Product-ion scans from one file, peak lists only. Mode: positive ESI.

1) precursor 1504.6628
VERY STRONG (>50%)	763.8448 86.0605
STRONG (15-50%)	764.3462 131.0821 120.0820 72.0815
MEDIUM (4-15%)	772.3306 771.8325 743.8489 218.1151 136.0767 133.0867 129.1034 114.0552 110.0719
WEAK (<4%)	744.3507 229.1557 102.1284

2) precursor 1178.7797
VERY STRONG (>50%)	226.9533 90.9770
STRONG (15-50%)	158.9652
MEDIUM (4-15%)	362.9290 242.9272 106.9513
WEAK (<4%)	430.9182 294.9419 227.9570 219.0845 174.9391 122.9257

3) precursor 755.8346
VERY STRONG (>50%)	131.0821 70.0657
STRONG (15-50%)	218.1151 89.0604
MEDIUM (4-15%)	229.1557 136.0767 133.0867 129.1034 114.0552 110.0719 102.1284 86.0605
WEAK (<4%)	332.1597 166.0880 132.0893 102.0559 74.0609 71.0689

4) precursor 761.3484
VERY STRONG (>50%)	86.0971
STRONG (15-50%)	131.0821 84.0816
MEDIUM (4-15%)	218.1151 136.0767 133.0867 129.1034 114.0552 110.0719 89.0604
WEAK (<4%)	229.1557 132.0893 102.1284 102.0559 87.1001 86.0605 74.0609 71.0689

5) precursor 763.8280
VERY STRONG (>50%)	131.0821 70.0657
STRONG (15-50%)	218.1151 120.0820
MEDIUM (4-15%)	229.1557 129.1034 114.0552 110.0719 86.0605
WEAK (<4%)	515.2195 332.1597 166.0880 102.0559 71.0689

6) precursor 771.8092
VERY STRONG (>50%)	131.0821 70.0657
STRONG (15-50%)	218.1151 120.0820 84.0816
MEDIUM (4-15%)	229.1557 129.1034 114.0552 110.0719
WEAK (<4%)	515.2195 332.1597 283.2639 166.0880 132.0893 102.0559 71.0689

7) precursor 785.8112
VERY STRONG (>50%)	86.0971 84.9604 70.0657
STRONG (15-50%)	131.0821 120.0820 84.0816 72.0815
MEDIUM (4-15%)	218.1151 136.0767 133.0867 129.1034 116.0715 114.0552 110.0719 89.0604 84.0447 57.0708
WEAK (<4%)	86.0605

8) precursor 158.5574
VERY STRONG (>50%)	70.0656
STRONG (15-50%)	131.0823 120.0815 84.0815
MEDIUM (4-15%)	133.0868 129.1033 116.0714 110.0720 89.0604 57.0707
WEAK (<4%)	102.1284 102.0556 74.0607 71.0692

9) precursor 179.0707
VERY STRONG (>50%)	70.0656
STRONG (15-50%)	131.0823 120.0815 84.0815
MEDIUM (4-15%)	133.0868 129.1033 116.0714 110.0720 89.0604 57.0707
WEAK (<4%)	102.1284 102.0556 84.0451 74.0607 71.0692

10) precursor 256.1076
VERY STRONG (>50%)	86.0970 84.9604 70.0656
STRONG (15-50%)	131.0822 120.0817 84.0815 72.0814
MEDIUM (4-15%)	218.1148 136.0767 133.0867 129.1034 116.0714 114.0551 110.0719 89.0604 57.0706
WEAK (<4%)	86.0608 84.0448

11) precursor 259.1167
VERY STRONG (>50%)	70.0656
STRONG (15-50%)	131.0823
MEDIUM (4-15%)	218.1145 116.0714 114.0549 57.0707
WEAK (<4%)	71.0692

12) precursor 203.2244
VERY STRONG (>50%)	84.9605
MEDIUM (4-15%)	129.1031 110.0723 97.9698 89.0603 70.0659 57.0709
WEAK (<4%)	102.1283 84.0451

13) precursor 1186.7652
VERY STRONG (>50%)	226.9533 90.9770
STRONG (15-50%)	158.9652
MEDIUM (4-15%)	362.9290 242.9272 106.9513
WEAK (<4%)	430.9182 294.9419 227.9570 219.0845 174.9391 122.9257

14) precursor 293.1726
VERY STRONG (>50%)	84.9604 70.0656
STRONG (15-50%)	84.0815
MEDIUM (4-15%)	133.0868 129.1033 116.0714 110.0720 89.0604 57.0707
WEAK (<4%)	143.1191 84.0451 71.0692 69.0705

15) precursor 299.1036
VERY STRONG (>50%)	84.9604 70.0656
STRONG (15-50%)	120.0815 84.0815
MEDIUM (4-15%)	133.0868 129.1033 116.0714 110.0720 89.0604 57.0707
WEAK (<4%)	283.2642 143.1191 102.1284 102.0556 74.0607 71.0692

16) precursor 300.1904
VERY STRONG (>50%)	70.0656
STRONG (15-50%)	131.0823
MEDIUM (4-15%)	218.1145 133.0868 114.0549 89.0604 57.0707
WEAK (<4%)	283.2642 229.1553 102.1284 71.0692

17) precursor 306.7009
VERY STRONG (>50%)	86.0970 70.0656
STRONG (15-50%)	131.0822
MEDIUM (4-15%)	218.1148 136.0767 133.0867 114.0551 110.0719 89.0604
WEAK (<4%)	229.1552 166.0871 132.0892 102.1285 102.0558 86.0608 74.0608 71.0690 60.0455

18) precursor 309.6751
VERY STRONG (>50%)	86.0970
STRONG (15-50%)	131.0822
MEDIUM (4-15%)	218.1148 136.0767 133.0867 129.1034 114.0551 110.0719 89.0604
WEAK (<4%)	229.1552 166.0871 132.0892 102.1285 102.0558 87.1001 86.0608 74.0608 71.0690

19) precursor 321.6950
VERY STRONG (>50%)	86.0970
STRONG (15-50%)	131.0822 120.0817 72.0814
MEDIUM (4-15%)	218.1148 136.0767 133.0867 129.1034 114.0551 110.0719
WEAK (<4%)	229.1552 132.0892 102.1285 102.0558 87.1001 86.0608 84.0448 74.0608

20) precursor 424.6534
VERY STRONG (>50%)	86.0970 84.9604 70.0656
STRONG (15-50%)	131.0822 120.0817 84.0815 72.0814
MEDIUM (4-15%)	218.1148 136.0767 133.0867 129.1034 116.0714 114.0551 110.0719 89.0604 57.0706
WEAK (<4%)	87.1001 84.0448

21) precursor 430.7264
VERY STRONG (>50%)	86.0970
STRONG (15-50%)	131.0822 120.0817 72.0814
MEDIUM (4-15%)	218.1148 136.0767 133.0867 129.1034 114.0551 110.0719
WEAK (<4%)	229.1552 132.0892 102.1285 102.0558 87.1001 86.0608 84.0448 74.0608

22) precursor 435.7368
VERY STRONG (>50%)	86.0970
STRONG (15-50%)	131.0822 84.0815
MEDIUM (4-15%)	218.1148 136.0767 133.0867 129.1034 114.0551 110.0719 89.0604
WEAK (<4%)	229.1552 132.0892 102.1285 102.0558 87.1001 86.0608 74.0608 71.0690

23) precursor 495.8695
VERY STRONG (>50%)	70.0656
STRONG (15-50%)	131.0823 120.0815 84.0815
MEDIUM (4-15%)	136.0767 133.0868 129.1033 116.0714 110.0720 89.0604 57.0707
WEAK (<4%)	283.2642 229.1553 102.1284 102.0556 84.0451 74.0607 71.0692

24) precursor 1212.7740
VERY STRONG (>50%)	226.9533 90.9770
STRONG (15-50%)	158.9652
MEDIUM (4-15%)	362.9290 242.9272 106.9513
WEAK (<4%)	430.9182 294.9419 227.9570 219.0845 174.9391

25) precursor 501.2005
VERY STRONG (>50%)	86.0970 84.9604 70.0656
STRONG (15-50%)	120.0815 84.0815 72.0814
MEDIUM (4-15%)	136.0767 133.0868 129.1033 116.0714 110.0720 89.0604 57.0707
WEAK (<4%)	229.1553 102.1284 87.1003 84.0451 71.0692

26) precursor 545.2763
VERY STRONG (>50%)	86.0608
WEAK (<4%)	87.1001 69.0704 60.0455

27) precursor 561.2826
VERY STRONG (>50%)	133.0867 114.0551
STRONG (15-50%)	229.1552
MEDIUM (4-15%)	515.2197 514.8823 55.0551
WEAK (<4%)	213.1206

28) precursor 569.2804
VERY STRONG (>50%)	70.0656
STRONG (15-50%)	131.0823 84.0451
MEDIUM (4-15%)	218.1145 133.0868 116.0714 114.0549 57.0707
WEAK (<4%)	283.2642 229.1553 71.0692

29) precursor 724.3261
VERY STRONG (>50%)	70.0656
STRONG (15-50%)	131.0823 120.0815
MEDIUM (4-15%)	133.0868 129.1033 110.0720 89.0604 57.0707
WEAK (<4%)	283.2642 229.1553 102.1284 102.0556 71.0692

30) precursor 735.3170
VERY STRONG (>50%)	70.0656
STRONG (15-50%)	120.0815 84.0815
MEDIUM (4-15%)	133.0868 129.1033 116.0714 110.0720 89.0604 57.0707
WEAK (<4%)	283.2642 229.1553 143.1191 102.1284 102.0556 74.0607 71.0692 69.0705

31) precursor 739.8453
VERY STRONG (>50%)	70.0656
STRONG (15-50%)	131.0822 120.0817 84.0815
MEDIUM (4-15%)	218.1148 129.1034 114.0551 110.0719
WEAK (<4%)	332.1620 283.2636 229.1552 166.0871 102.0558 86.0608 71.0690

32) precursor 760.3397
VERY STRONG (>50%)	86.0970 84.9604 70.0656
STRONG (15-50%)	84.0815
MEDIUM (4-15%)	133.0868 129.1033 116.0714 110.0720 89.0604 57.0707
WEAK (<4%)	735.3353 102.1284 102.0556 87.1003 86.0609 84.0451 74.0607 71.0692

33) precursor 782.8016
VERY STRONG (>50%)	86.0970 84.9604 70.0656
STRONG (15-50%)	131.0822 84.0815
MEDIUM (4-15%)	218.1148 136.0767 133.0867 129.1034 116.0714 114.0551 110.0719 89.0604 57.0706
WEAK (<4%)	229.1552 102.1285 87.1001 86.0608

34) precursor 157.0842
VERY STRONG (>50%)	89.0604 57.0709
STRONG (15-50%)	133.0869 114.0552 71.0692

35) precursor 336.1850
VERY STRONG (>50%)	70.0656
STRONG (15-50%)	120.0816 84.0815
MEDIUM (4-15%)	129.1032 116.0716 110.0717 57.0709
WEAK (<4%)	283.2636 229.1552 121.0809 102.0556 84.0449 71.0692

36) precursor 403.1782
VERY STRONG (>50%)	70.0656
STRONG (15-50%)	120.0816 84.0815
MEDIUM (4-15%)	129.1032 116.0716 110.0717 89.0604 57.0709
WEAK (<4%)	283.2636 121.0809 102.1284 102.0556 84.0449 71.0692

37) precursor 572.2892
VERY STRONG (>50%)	70.0656
STRONG (15-50%)	84.0815
MEDIUM (4-15%)	116.0716 89.0604 57.0709
WEAK (<4%)	283.2636 143.1185 84.0449 71.0692

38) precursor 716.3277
VERY STRONG (>50%)	86.0970 84.9604 70.0656
STRONG (15-50%)	120.0816 84.0815 72.0814
MEDIUM (4-15%)	136.0769 133.0869 129.1032 116.0716 110.0717 89.0604
WEAK (<4%)	102.1284 102.0556 87.1004 84.0449 74.0607 71.0692

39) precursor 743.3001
VERY STRONG (>50%)	86.0970 84.9604 70.0656
STRONG (15-50%)	131.0821 120.0816 84.0815 72.0814
MEDIUM (4-15%)	136.0769 133.0869 129.1032 116.0716 110.0717 89.0604
WEAK (<4%)	735.3364 102.1284 87.1004 84.0449 71.0692

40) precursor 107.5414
VERY STRONG (>50%)	57.0709
WEAK (<4%)	98.9726

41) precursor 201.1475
VERY STRONG (>50%)	70.0656
STRONG (15-50%)	120.0815 84.0815
MEDIUM (4-15%)	129.1034 116.0715 110.0720 84.0449 57.0708
WEAK (<4%)	166.0872 155.0834 143.1188 141.1034 121.0827 102.0558 87.0520 71.0687 60.0457

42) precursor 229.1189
VERY STRONG (>50%)	84.9604 70.0656
STRONG (15-50%)	120.0815 84.0815
MEDIUM (4-15%)	129.1034 116.0715 110.0720 84.0449 57.0708
WEAK (<4%)	215.1403 143.1188 141.1034 121.0827 102.1287 102.0558 71.0687

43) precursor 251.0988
VERY STRONG (>50%)	86.0971 84.9604
STRONG (15-50%)	84.0815
MEDIUM (4-15%)	129.1034 116.0715 89.0605 57.0708
WEAK (<4%)	143.1188 141.1034 121.0827 102.1287 74.0607 69.0706

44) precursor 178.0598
VERY STRONG (>50%)	90.9770
STRONG (15-50%)	158.9652
MEDIUM (4-15%)	106.9513
WEAK (<4%)	174.9391 122.9257

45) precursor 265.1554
VERY STRONG (>50%)	84.9604 70.0656
STRONG (15-50%)	84.0815
MEDIUM (4-15%)	116.0715 84.0449 57.0708
WEAK (<4%)	215.1403 143.1188 141.1034 121.0827 71.0687

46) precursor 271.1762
VERY STRONG (>50%)	84.9604 70.0656
STRONG (15-50%)	84.0815
MEDIUM (4-15%)	116.0715 57.0708
WEAK (<4%)	215.1403 143.1188 141.1034 121.0827 69.0706

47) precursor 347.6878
VERY STRONG (>50%)	70.0656
STRONG (15-50%)	120.0815 84.0815 72.0814
MEDIUM (4-15%)	129.1034 116.0715 110.0720 89.0605 84.0449 57.0708
WEAK (<4%)	283.2643 229.1557 141.1034 121.0827 102.1287 102.0558 74.0607 71.0687

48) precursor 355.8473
VERY STRONG (>50%)	86.0970 84.9604 70.0656
STRONG (15-50%)	120.0816 84.0814 72.0814
MEDIUM (4-15%)	133.0868 129.1033 116.0715 110.0718 89.0603 84.0448 57.0709
WEAK (<4%)	143.1189 102.1288 87.1003 74.0607 71.0690

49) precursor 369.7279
VERY STRONG (>50%)	84.9604 70.0656
STRONG (15-50%)	84.0814
MEDIUM (4-15%)	116.0715 84.0448 57.0709
WEAK (<4%)	143.1189 121.0834

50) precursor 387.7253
VERY STRONG (>50%)	84.9604 70.0656
STRONG (15-50%)	84.0815
MEDIUM (4-15%)	116.0715 89.0605 57.0708
WEAK (<4%)	215.1403 143.1188 141.1034 71.0687 60.0457

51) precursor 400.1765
VERY STRONG (>50%)	70.0656
STRONG (15-50%)	120.0815 84.0449 72.0814
MEDIUM (4-15%)	129.1034 116.0715 110.0720 89.0605 57.0708
WEAK (<4%)	283.2643 229.1557 215.1403 141.1034 121.0827 102.1287 102.0558 71.0687

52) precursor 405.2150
VERY STRONG (>50%)	84.9604 70.0656
STRONG (15-50%)	120.0815 84.0815
MEDIUM (4-15%)	129.1034 116.0715 110.0720 84.0449 57.0708
WEAK (<4%)	283.2643 229.1557 215.1403 143.1188 141.1034 121.0827 102.0558 71.0687 60.0457

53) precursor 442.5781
VERY STRONG (>50%)	84.9604 70.0656
STRONG (15-50%)	84.0815
MEDIUM (4-15%)	116.0715 57.0708
WEAK (<4%)	215.1403 143.1188 141.1034 121.0827

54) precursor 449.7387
VERY STRONG (>50%)	70.0656
STRONG (15-50%)	120.0815 84.0815 72.0814
MEDIUM (4-15%)	129.1034 116.0715 110.0720 84.0449 57.0708
WEAK (<4%)	283.2643 229.1557 215.1403 141.1034 121.0827 102.1287 102.0558 71.0687

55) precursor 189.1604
VERY STRONG (>50%)	90.9770
STRONG (15-50%)	158.9652
MEDIUM (4-15%)	106.9513
WEAK (<4%)	174.9391 122.9257

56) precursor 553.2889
VERY STRONG (>50%)	70.0656
STRONG (15-50%)	120.0815 84.0449
MEDIUM (4-15%)	129.1034 116.0715 110.0720 57.0708
WEAK (<4%)	215.1403 141.1034 121.0827 102.0558 71.0687

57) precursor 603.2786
VERY STRONG (>50%)	86.0970 84.9604 70.0656
STRONG (15-50%)	120.0816 84.0814 72.0814
MEDIUM (4-15%)	133.0868 129.1033 116.0715 110.0718 89.0603 57.0709
WEAK (<4%)	136.0771 102.1288 87.1003 84.0448 74.0607 71.0690

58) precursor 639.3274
VERY STRONG (>50%)	86.0970 84.9604 70.0656
STRONG (15-50%)	120.0816 84.0814 72.0814
MEDIUM (4-15%)	133.0868 129.1033 116.0715 110.0718 89.0603 84.0448 57.0709
WEAK (<4%)	283.2639 143.1189 102.1288 87.1003 74.0607

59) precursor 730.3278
VERY STRONG (>50%)	86.0970 84.9604 70.0656
STRONG (15-50%)	120.0816 84.0814 72.0814
MEDIUM (4-15%)	133.0868 129.1033 116.0715 110.0718 89.0603 84.0448 57.0709
WEAK (<4%)	136.0771 102.1288 87.1003 74.0607 71.0690

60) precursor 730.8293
VERY STRONG (>50%)	86.0971 84.9604 70.0656
STRONG (15-50%)	120.0815 84.0815 72.0814
MEDIUM (4-15%)	133.0869 129.1034 116.0715 89.0605 84.0449 57.0708
WEAK (<4%)	143.1188 110.0720 102.1287 102.0558 87.1002 74.0607

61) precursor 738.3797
VERY STRONG (>50%)	86.0971 84.9604 70.0656
STRONG (15-50%)	120.0815 84.0815 72.0814
MEDIUM (4-15%)	133.0869 129.1034 116.0715 89.0605 84.0449 57.0708
WEAK (<4%)	143.1188 110.0720 102.1287 102.0558 87.1002 74.0607

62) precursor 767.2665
VERY STRONG (>50%)	70.0656
STRONG (15-50%)	120.0815 84.0449 72.0814
MEDIUM (4-15%)	129.1034 116.0715 110.0720 89.0605 57.0708
WEAK (<4%)	283.2643 229.1557 215.1403 143.1188 141.1034 121.0827 102.1287 102.0558 71.0687

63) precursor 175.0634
VERY STRONG (>50%)	84.9604 70.0656
STRONG (15-50%)	120.0815 84.0816 72.0813
MEDIUM (4-15%)	129.1036 116.0715 110.0720 102.1286 89.0606 84.0451 57.0708
WEAK (<4%)	143.1187 141.1038 121.0826 102.0557 87.0524 71.0689

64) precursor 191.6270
VERY STRONG (>50%)	84.9604 70.0656
STRONG (15-50%)	120.0815 84.0816
MEDIUM (4-15%)	129.1036 116.0715 110.0720 102.1286 89.0606 84.0451 57.0708
WEAK (<4%)	143.1187 141.1038 121.0826 102.0557 87.0524 74.0609 71.0689

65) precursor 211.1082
VERY STRONG (>50%)	84.9604 70.0656
STRONG (15-50%)	120.0815 84.0816
MEDIUM (4-15%)	129.1036 116.0715 110.0720 102.1286 84.0451 57.0708
WEAK (<4%)	185.0959 143.1187 141.1038 121.0826 102.0557 87.0524 71.0689

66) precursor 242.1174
VERY STRONG (>50%)	84.9604
STRONG (15-50%)	84.0816 57.0708
MEDIUM (4-15%)	116.0715
WEAK (<4%)	215.1393 185.0959 141.1038 121.0826 87.0524

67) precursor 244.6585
VERY STRONG (>50%)	84.9604 70.0656
STRONG (15-50%)	84.0816
MEDIUM (4-15%)	129.1036 116.0715 110.0720 102.1286 89.0606 84.0451 57.0708
WEAK (<4%)	215.1393 185.0959 143.1187 141.1038 121.0826 102.0557 87.0524 74.0609

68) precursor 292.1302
VERY STRONG (>50%)	84.9604
STRONG (15-50%)	84.0816 57.0708
MEDIUM (4-15%)	116.0715 84.0451
WEAK (<4%)	215.1393 185.0959 155.0835 143.1187 141.1038 121.0826 87.0524

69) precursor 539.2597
VERY STRONG (>50%)	70.0657
STRONG (15-50%)	84.0815
MEDIUM (4-15%)	84.0450 57.0707
WEAK (<4%)	215.1399 157.0934 87.0517 71.0692

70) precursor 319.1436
VERY STRONG (>50%)	84.9604
STRONG (15-50%)	84.0816 57.0708
MEDIUM (4-15%)	116.0715 84.0451
WEAK (<4%)	215.1393 185.0959 155.0835 143.1187 141.1038 121.0826 87.0524 60.0458

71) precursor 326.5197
VERY STRONG (>50%)	84.9604 70.0656
STRONG (15-50%)	120.0815 84.0816 72.0813
MEDIUM (4-15%)	129.1036 116.0715 110.0720 102.1286 89.0606 84.0451 57.0708
WEAK (<4%)	166.0870 143.1187 141.1038 121.0826 102.0557 71.0689

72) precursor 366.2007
VERY STRONG (>50%)	84.9604 70.0656
STRONG (15-50%)	84.0816
MEDIUM (4-15%)	116.0715 57.0708
WEAK (<4%)	283.2649 215.1393 185.0959 143.1187 141.1038 87.0524 71.0689 60.0458

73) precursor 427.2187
VERY STRONG (>50%)	70.0656
STRONG (15-50%)	84.0451
MEDIUM (4-15%)	116.0715 57.0708
WEAK (<4%)	215.1393 185.0959 155.0835 141.1038 87.0524 71.0689 60.0458

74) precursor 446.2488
VERY STRONG (>50%)	70.0656
STRONG (15-50%)	129.1036 120.0815 84.0451
MEDIUM (4-15%)	116.0715 110.0720
WEAK (<4%)	215.1393 188.0726 185.0959 155.0835 143.1187 141.1038 121.0826 102.0557 87.0524 74.0609 71.0689 60.0458
